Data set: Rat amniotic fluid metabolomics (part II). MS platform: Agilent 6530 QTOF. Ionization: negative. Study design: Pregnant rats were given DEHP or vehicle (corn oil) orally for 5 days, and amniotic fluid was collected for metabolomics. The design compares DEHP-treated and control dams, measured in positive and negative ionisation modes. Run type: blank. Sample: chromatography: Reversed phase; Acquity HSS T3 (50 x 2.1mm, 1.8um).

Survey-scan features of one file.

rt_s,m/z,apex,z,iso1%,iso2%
29,174.956,1.2e5,1,4,2
29,304.914,6.6e4,1,6,4
29,434.871,2.9e4,1,9,7
30,288.937,1.5e5,1,18,16
30,418.894,7.7e4,1,21,18
30,532.875,3.7e4,1,34,37
30,548.852,2.9e4,1,24,21
30,262.931,1.6e4,1,29,61
30,402.917,9.3e4,1,33,33
30,386.939,2.5e4,-,-,-
30,516.897,2.5e4,1,49,53
30,388.938,1.3e4,1,36,17
30,387.941,1.2e4,-,-,-
31,272.959,1.8e5,1,29,33
31,158.978,1.2e5,1,16,15
31,356.924,3.3e4,1,20,12
31,470.904,2.4e4,1,33,25
31,486.882,1.7e4,-,-,-
31,340.947,1.5e4,-,-,-
31,538.891,1.4e4,-,-,-
31,114.989,1.1e4,1,14,16
32,226.966,9.8e4,1,17,17
32,242.943,3.5e4,-,-,-
32,424.911,2.5e4,-,-,-
32,492.899,2.1e4,-,-,-
32,560.886,1.9e4,-,-,-
32,362.941,9.6e4,1,19,16
32,294.953,6.0e4,1,20,-
32,378.917,3.7e4,-,-,-
32,310.930,2.6e4,-,-,-
32,514.893,2.5e4,-,-,-
32,430.929,2.5e4,-,-,-
32,446.906,2.4e4,-,-,-
32,582.881,2.3e4,-,-,-
33,112.986,2.4e5,1,2,-
33,248.960,1.1e5,-,-,-
33,316.948,8.7e4,-,-,-
33,384.935,5.4e4,-,-,-
33,180.972,4.5e4,-,-,-
33,604.871,1.9e4,-,-,-
33,400.909,1.6e4,-,-,-
33,332.921,1.5e4,-,-,-
33,672.858,1.4e4,-,-,-
33,264.933,1.2e4,-,-,-
33,238.931,2.7e4,-,-,-
33,374.905,1.3e4,-,-,-
34,102.957,5.2e4,-,-,-
34,335.045,1.9e4,-,-,-
34,313.065,1.7e4,-,-,-
34,104.954,1.6e4,-,-,-
34,291.083,1.4e4,-,-,-
34,296.890,1.4e4,-,-,-
34,228.902,1.3e4,-,-,-
34,357.028,1.1e4,-,-,-
35,154.062,1.6e4,1,9,-
36,179.056,1.5e5,1,6,-
36,225.061,6.3e4,-,-,-
36,118.051,3.4e4,-,-,-
36,89.025,2.7e4,-,-,-
37,92.928,5.8e4,-,-,-
37,94.925,3.8e4,-,-,-
37,268.800,3.1e4,-,-,-
37,145.062,2.9e4,-,-,-
37,152.883,2.1e4,-,-,-
37,150.886,2.0e4,-,-,-
37,266.803,1.8e4,-,-,-
37,210.841,1.6e4,-,-,-
37,284.774,1.3e4,-,-,-
37,208.844,1.2e4,-,-,-
38,215.032,1.7e6,1,7,35
38,135.030,1.9e5,-,-,-
38,219.041,1.5e4,-,-,-
38,61.989,1.3e4,-,-,-
38,260.980,1.2e4,-,-,-
38,165.040,1.2e4,-,-,-
38,195.050,1.1e4,-,-,-
39,393.004,1.6e4,-,-,-
41,649.087,3.2e4,-,-,-
41,671.072,1.5e4,1,28,-
41,665.061,1.2e4,1,23,17
42,963.188,1.4e4,1,37,12
42,190.977,1.7e6,-,-,-
42,110.970,4.8e4,-,-,-
42,192.982,2.7e4,1,7,-
42,628.112,1.7e4,-,-,-
42,118.996,1.6e4,1,7,-
42,359.005,1.5e4,-,-,-
42,506.059,1.4e4,-,-,-
43,957.180,2.2e4,1,38,-
43,410.998,1.2e4,1,15,-
43,941.208,6.2e4,1,35,13
44,919.226,1.2e5,1,35,12
45,621.130,3.9e4,-,-,-
46,389.054,5.5e4,1,13,7
46,935.198,3.0e4,1,34,16
46,607.161,2.3e4,1,15,-
48,459.074,4.4e4,1,19,-
49,124.961,3.4e4,1,4,34
49,88.989,1.1e6,1,3,1
49,627.110,4.3e4,1,25,9
50,187.000,1.5e5,1,7,2
50,179.014,7.6e4,1,7,2
50,186.003,3.6e4,-,-,-
50,127.996,6.3e5,-,-,-
50,257.035,3.1e4,1,12,-
50,218.024,1.8e4,1,11,-
50,240.006,1.5e4,1,11,-
50,643.083,1.4e4,1,26,-
50,163.970,1.3e4,-,-,-
51,313.023,9.9e4,-,-,-
51,481.057,1.6e4,-,-,-
55,127.996,7.8e4,-,-,-
55,86.973,2.3e4,1,4,-
55,118.996,1.2e4,-,-,-
56,174.983,9.0e4,1,8,3
56,188.999,2.1e4,-,-,-
56,200.995,5.6e4,1,8,-
56,343.012,4.2e4,-,-,-
56,481.059,3.0e4,1,21,6
56,114.966,1.1e4,-,-,-
57,187.000,8.8e4,1,9,-
57,186.003,2.2e4,-,-,-
57,124.962,2.2e4,1,5,32
57,156.972,1.3e4,1,7,-
58,88.989,8.4e5,1,3,1
58,179.014,5.9e4,-,-,-
58,278.992,3.8e4,1,11,-
58,112.986,1.6e4,1,7,-
58,671.080,1.3e4,1,25,12
59,166.980,6.4e5,1,6,1
59,649.097,4.3e4,1,25,6
59,547.011,1.2e4,1,23,14
59,335.009,7.0e5,1,13,2
59,356.991,9.0e4,1,15,-
59,264.948,1.5e4,1,11,-
60,190.978,5.8e5,1,6,2
60,380.990,3.6e4,1,14,-
60,359.007,2.8e4,1,15,-
60,110.971,1.4e4,-,-,-
61,224.937,1.2e4,-,-,-
63,146.943,1.5e4,-,-,-
64,134.992,2.5e4,-,-,-
64,228.991,1.3e4,-,-,-
66,147.029,2.9e4,-,-,-
66,157.012,1.1e4,-,-,-
67,146.983,1.1e4,-,-,-
67,343.995,3.1e4,1,17,-
67,292.085,1.4e4,1,20,-
70,173.009,2.9e4,1,9,-
71,128.036,3.3e5,-,-,-
71,129.036,2.2e4,-,-,-
71,257.078,2.2e4,1,13,-
71,185.994,1.6e4,-,-,-
71,240.048,1.3e4,1,11,-
71,372.105,1.9e4,1,20,-
74,130.050,2.7e4,1,7,-
75,151.026,4.0e4,1,7,-
78,117.020,1.3e5,1,5,-
78,180.067,7.8e4,1,10,1
78,424.136,1.6e4,1,23,6
79,361.090,1.6e4,1,16,-
80,279.039,1.2e5,1,11,31
80,243.062,2.3e4,1,12,-
80,289.067,1.5e4,1,13,-
81,333.094,1.7e4,1,16,-
81,189.040,2.0e4,1,11,-
83,147.030,1.5e4,-,-,-
84,151.026,2.5e4,1,7,-
87,188.004,1.8e4,1,12,10
87,232.028,1.5e4,-,-,-
89,130.087,9.3e4,1,7,1
89,130.051,3.1e4,1,8,-
89,198.074,1.6e4,-,-,-
89,215.044,1.4e4,-,-,-
89,197.067,2.0e4,-,-,-
89,253.092,1.3e4,1,11,-
95,103.040,3.7e4,1,6,-
95,171.027,1.4e4,-,-,-
96,161.987,4.2e4,-,-,-
99,129.061,5.7e4,-,-,-
100,326.088,1.6e4,-,-,-
106,286.073,1.5e4,-,-,-
108,267.074,1.2e4,1,12,-
110,218.002,2.0e4,-,-,-
110,160.044,3.5e5,1,8,5
110,321.095,3.3e4,1,18,12
110,196.020,1.4e4,-,-,-
111,343.077,4.1e4,-,-,-
111,228.031,2.5e4,1,10,8
111,182.046,3.8e4,1,10,-
117,204.981,2.1e4,1,10,8
128,115.040,7.5e4,-,-,-
133,326.088,4.0e4,1,17,3
144,230.013,4.7e4,1,11,-
148,188.986,2.4e5,1,7,5
148,232.059,4.0e4,1,15,2
149,164.072,2.9e5,-,-,-
149,683.267,1.9e4,1,41,11
149,351.133,1.8e4,1,23,4
149,222.030,1.1e4,1,14,31
150,117.056,1.8e4,1,7,-
154,165.042,2.2e4,1,9,-
155,217.065,1.9e4,1,12,10
168,174.956,1.4e4,1,5,-
179,172.992,3.3e5,1,7,-
179,368.972,1.2e4,1,16,-
180,117.056,1.5e4,1,8,-
192,174.958,1.4e4,-,-,-
197,212.002,2.4e5,1,10,6
197,279.989,1.4e4,1,13,7
201,218.996,1.4e4,1,8,-
208,185.043,1.3e4,1,9,-
209,257.100,3.0e4,1,12,-
209,117.056,1.5e5,1,6,-
212,229.155,1.9e4,1,16,-
213,571.285,3.9e4,1,27,5
213,271.070,2.9e4,-,-,-
214,203.083,4.4e5,1,12,26
214,407.173,1.1e5,1,27,61
214,429.155,5.0e4,1,25,58
214,239.059,1.8e4,1,14,63
214,261.041,1.6e4,1,16,61
228,203.002,2.6e4,1,8,6
228,181.050,2.4e4,1,11,2
232,254.081,6.1e4,1,13,30
232,218.105,5.9e4,1,12,1
243,195.052,1.7e4,1,10,-
256,461.123,1.4e4,1,25,8
258,129.056,6.0e5,1,6,1
258,281.101,4.4e4,1,13,3
259,197.043,3.0e4,1,9,2
259,187.015,1.2e4,-,-,-
263,153.019,2.0e4,1,9,-
264,179.057,5.9e4,1,11,-
274,203.002,5.7e4,1,9,6
274,259.130,1.7e4,1,13,-
280,187.014,1.2e4,-,-,-
281,197.043,3.2e4,1,9,-
282,129.056,7.5e5,1,6,1
282,281.101,4.1e4,1,14,3
287,178.051,2.0e5,1,10,1
287,330.096,2.3e4,1,17,-
288,246.038,1.5e4,1,14,-
298,209.068,1.2e4,1,11,6
299,209.067,1.1e4,1,11,6
307,230.013,1.4e4,1,10,5
312,263.104,1.3e5,1,15,2
313,331.091,1.4e4,1,18,4
315,486.305,2.5e4,1,26,5
316,297.064,1.7e4,1,15,-
316,137.037,2.6e4,1,9,-
316,205.024,2.1e4,1,10,-
318,347.034,1.3e4,1,17,-
320,397.004,8.3e4,1,17,11
321,187.007,1.6e6,1,8,5
321,254.994,2.9e4,1,11,-
329,131.071,1.4e4,1,9,-
330,212.979,9.9e4,1,5,1
330,168.989,6.8e4,1,3,-
335,187.129,3.2e4,1,5,3
343,894.444,1.2e4,1,48,13
352,230.997,3.9e4,1,10,6
367,131.071,1.1e4,1,8,-
372,194.046,2.0e4,1,11,-
381,131.071,1.6e4,1,9,-
381,361.129,1.6e4,1,23,-
383,508.289,3.3e4,1,27,5
386,595.321,3.6e4,1,30,7
395,666.359,1.0e5,1,33,7
396,345.135,1.6e4,1,24,-
397,755.385,1.5e4,1,44,12
398,740.338,1.7e4,1,41,12
405,966.001,1.3e4,1,23,-
418,199.007,6.2e4,1,11,6
422,213.018,1.9e4,1,10,37
423,165.055,2.3e4,1,11,-
432,112.986,2.2e4,-,-,-
441,256.967,1.3e4,1,11,89
443,204.066,3.4e4,1,15,2
444,345.134,6.2e4,1,20,3
458,145.043,1.2e4,1,11,-
471,174.956,1.9e4,-,-,-
490,137.024,1.6e5,1,8,1
490,297.038,1.1e5,1,14,3
492,205.011,1.4e4,-,-,-
501,547.774,7.2e4,2,62,-
501,565.762,2.2e4,2,62,-
509,414.125,1.2e4,-,-,-
511,691.278,1.7e6,1,44,11
511,345.135,1.5e6,1,21,3
511,713.260,2.1e5,1,42,11
511,381.112,1.2e5,1,21,32
513,413.122,5.6e4,-,-,-
513,475.093,1.4e4,-,-,-
513,403.093,1.3e4,-,-,-
528,245.049,5.2e4,1,13,6
535,347.150,1.9e5,1,21,3
535,415.137,2.3e4,1,23,5
535,383.126,1.9e4,1,24,34
535,695.308,1.4e4,1,40,13
547,119.036,1.4e4,1,9,-
553,766.837,2.7e4,2,76,-
593,213.022,2.0e4,-,-,-
596,255.087,1.1e5,1,14,2
603,604.317,1.3e5,2,67,-
603,622.305,3.8e4,2,64,-
617,940.454,4.1e4,1,50,16
646,187.097,3.4e4,1,12,2
664,112.986,2.2e4,-,-,-
669,119.036,3.0e4,1,6,-
690,345.155,1.4e4,1,19,4
696,385.169,1.3e4,-,-,-
703,159.102,2.4e4,1,9,-
723,696.773,1.4e4,2,79,-
725,157.087,1.5e4,1,10,-
736,495.224,1.3e4,1,33,7
760,229.054,3.6e4,1,13,-
773,716.853,1.7e4,2,80,-
774,383.154,3.4e4,1,22,-
783,235.097,5.4e4,1,15,2
783,191.107,3.2e4,1,13,2
783,281.103,2.1e4,1,16,-
783,221.118,1.3e4,1,14,-
783,257.080,1.3e4,1,15,-
785,159.102,1.3e4,-,-,-
789,462.177,2.4e4,1,27,5
790,330.055,2.8e4,1,18,7
807,395.163,3.3e4,1,26,37
807,405.191,1.6e4,1,28,6
811,381.123,1.6e4,1,21,30
811,345.146,1.2e4,1,22,5
832,407.208,7.2e4,1,24,6
832,397.179,6.8e4,1,24,35
838,381.122,1.5e4,1,22,37
838,345.146,1.2e4,1,20,-
841,541.266,2.7e4,1,29,8
844,313.119,2.1e4,1,20,3
868,539.250,2.6e4,1,30,-
869,313.119,2.1e4,1,20,5
879,369.174,3.1e4,-,-,-
885,527.214,1.1e4,1,30,5
918,333.207,1.5e4,1,25,4
922,583.256,3.4e4,1,38,9
926,367.159,5.5e5,1,21,7
927,435.146,3.0e4,-,-,-
937,350.028,5.9e4,1,18,12
939,415.197,1.2e4,1,23,6
943,307.080,2.1e4,1,16,-
943,239.093,5.0e5,1,12,2
943,501.174,1.3e4,1,29,-
947,185.097,6.1e4,1,15,-
947,229.087,2.7e4,1,17,2
947,297.073,2.4e4,1,19,-
947,170.073,1.2e4,1,15,-
951,241.087,4.7e4,1,16,4
951,242.176,2.9e4,1,16,-
953,185.117,2.8e4,1,12,-
956,413.201,4.0e4,1,24,-
961,370.177,1.5e4,-,-,-
963,369.174,7.0e4,-,-,-
981,187.134,2.5e4,1,12,-
991,331.176,2.6e4,1,17,5
994,229.144,1.3e4,1,16,-
997,241.144,1.8e4,1,16,-
1037,437.162,1.5e4,-,-,-
1038,369.175,2.0e5,1,21,7
1039,309.171,1.4e4,1,22,-
1040,187.134,2.2e4,1,14,-
1045,293.175,1.4e4,1,22,4
1049,397.206,7.4e4,1,24,-
1056,279.124,6.0e4,1,16,3
1058,434.220,1.6e4,1,32,6
1061,293.176,1.5e4,1,20,-
1067,448.307,5.7e4,1,29,5
1072,395.190,1.1e4,1,26,-
1073,541.338,1.2e4,1,32,7
1083,292.098,1.9e4,1,21,4
1086,465.250,1.8e4,1,29,-
1091,286.144,2.2e4,1,19,3
1096,539.249,2.1e4,1,30,-
1104,369.174,1.5e4,-,-,-
1112,317.059,5.9e4,1,18,34
1112,231.022,2.5e4,1,16,37
1120,257.176,1.3e4,1,17,-
1121,499.292,1.3e4,1,32,7
1123,446.292,1.7e4,1,29,-
1123,267.124,3.8e5,1,15,2
1123,335.111,1.9e4,1,20,-
1124,505.208,1.7e4,1,29,8
1134,205.123,2.3e4,1,16,-
1136,531.309,1.2e4,-,-,-
1136,541.338,2.3e4,1,31,8
1138,464.302,1.0e5,1,28,5
1145,511.291,3.0e4,1,32,8
1155,174.956,2.2e4,-,-,-
1160,437.290,1.8e4,1,33,5
1165,624.337,2.2e4,1,37,9
1166,556.326,4.7e4,1,27,6
1168,215.165,1.6e4,1,16,-
1169,613.359,1.5e4,1,36,9
